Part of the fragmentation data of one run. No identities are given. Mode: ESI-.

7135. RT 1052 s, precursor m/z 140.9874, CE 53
> 91.992;100
> 54.870;69
> 78.355;69
> 107.461;66
> 52.482;66
> 73.149;59
> 60.073;58
> 58.597;55

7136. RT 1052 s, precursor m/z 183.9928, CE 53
> 68.996;100
> 69.999;46
> 113.990;21
> 112.987;10
> 168.799;6
> 57.976;6
> 86.090;5

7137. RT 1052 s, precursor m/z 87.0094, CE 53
> 87.010;100
> 79.699;81
> 62.794;79
> 71.702;63
> 51.289;61
> 58.394;54

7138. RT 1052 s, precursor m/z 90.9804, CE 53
> 79.715;100
> 70.349;99
> 66.427;88
> 60.253;88
> 60.064;86
> 53.952;85
> 50.632;81
> 53.790;79
> 54.467;79
> 64.416;78

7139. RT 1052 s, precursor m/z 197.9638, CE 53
> 61.988;100
> 68.996;18
> 72.019;6
> 88.033;6
> 112.114;6

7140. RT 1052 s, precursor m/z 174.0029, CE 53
> 61.988;100
> 91.993;13
> 148.053;12
> 52.945;9
> 59.082;8

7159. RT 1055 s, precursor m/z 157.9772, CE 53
> 61.988;100
> 112.053;12
> 72.521;5
> 81.564;4
> 95.494;4
> 55.441;4
> 70.501;4
> 54.370;4

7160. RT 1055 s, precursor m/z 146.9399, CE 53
> 61.988;100

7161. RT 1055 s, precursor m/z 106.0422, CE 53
> 87.564;100
> 79.174;97
> 51.103;83
> 63.144;82
> 58.571;77

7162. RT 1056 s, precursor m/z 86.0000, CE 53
> 86.000;100
> 81.163;32
> 51.183;22
> 64.040;21

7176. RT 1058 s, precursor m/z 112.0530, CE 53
> 112.053;100
> 68.996;9
> 83.961;6
> 58.079;5

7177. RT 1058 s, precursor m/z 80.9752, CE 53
> 56.451;100
> 68.771;97
> 70.361;85
> 76.635;83

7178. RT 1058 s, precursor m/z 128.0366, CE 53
> 128.036;100
> 88.351;20
> 103.426;17
> 80.640;16

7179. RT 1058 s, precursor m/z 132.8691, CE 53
> 132.869;100
> 68.996;46
> 115.005;37
> 71.014;22
> 71.980;7

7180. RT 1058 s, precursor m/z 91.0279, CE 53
> 60.343;100
> 69.312;88
> 50.962;82
> 67.172;82
> 62.521;81

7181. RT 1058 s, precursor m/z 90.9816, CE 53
> 59.936;100
> 56.532;98
> 58.520;98
> 85.896;96
> 61.821;85

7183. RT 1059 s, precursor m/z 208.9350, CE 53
> 91.992;100
> 61.988;90
> 196.891;71
> 127.754;56
> 117.484;53
> 75.195;51
> 51.726;40

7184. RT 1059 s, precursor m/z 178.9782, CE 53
> 84.991;100
> 91.989;35
> 57.328;22
> 52.433;20

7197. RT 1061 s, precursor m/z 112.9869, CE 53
> 68.996;100
> 112.987;4

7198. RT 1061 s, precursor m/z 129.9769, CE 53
> 61.988;100
> 91.992;5
> 123.084;2

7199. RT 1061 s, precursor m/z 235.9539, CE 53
> 61.988;100
> 136.851;2
> 141.891;2

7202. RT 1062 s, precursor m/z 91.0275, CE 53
> 60.608;100
> 55.548;97
> 89.503;96
> 86.911;90

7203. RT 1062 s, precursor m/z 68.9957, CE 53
> 52.102;100
> 59.176;93
> 53.148;88
> 50.051;84

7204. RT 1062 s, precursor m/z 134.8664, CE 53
> 92.026;100
> 134.867;99
> 65.015;37
> 89.025;19
> 66.010;15
> 91.992;8

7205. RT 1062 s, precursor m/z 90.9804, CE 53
> 61.452;100
> 62.916;98
> 63.472;96
> 66.322;94

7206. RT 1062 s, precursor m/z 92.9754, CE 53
> 69.037;100
> 57.785;96

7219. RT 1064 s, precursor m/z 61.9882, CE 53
> 61.988;100

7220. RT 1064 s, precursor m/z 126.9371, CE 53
> 82.947;100
> 55.996;8
> 93.114;6
> 105.064;6

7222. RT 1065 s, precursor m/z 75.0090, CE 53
> 75.009;100
> 64.499;8

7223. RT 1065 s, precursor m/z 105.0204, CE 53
> 59.014;100
> 91.992;10
> 60.938;6
> 81.901;5

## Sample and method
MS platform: Thermo Q Exactive Orbitrap
Study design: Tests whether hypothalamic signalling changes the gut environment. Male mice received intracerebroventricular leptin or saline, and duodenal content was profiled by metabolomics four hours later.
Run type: pooled QC
Sample: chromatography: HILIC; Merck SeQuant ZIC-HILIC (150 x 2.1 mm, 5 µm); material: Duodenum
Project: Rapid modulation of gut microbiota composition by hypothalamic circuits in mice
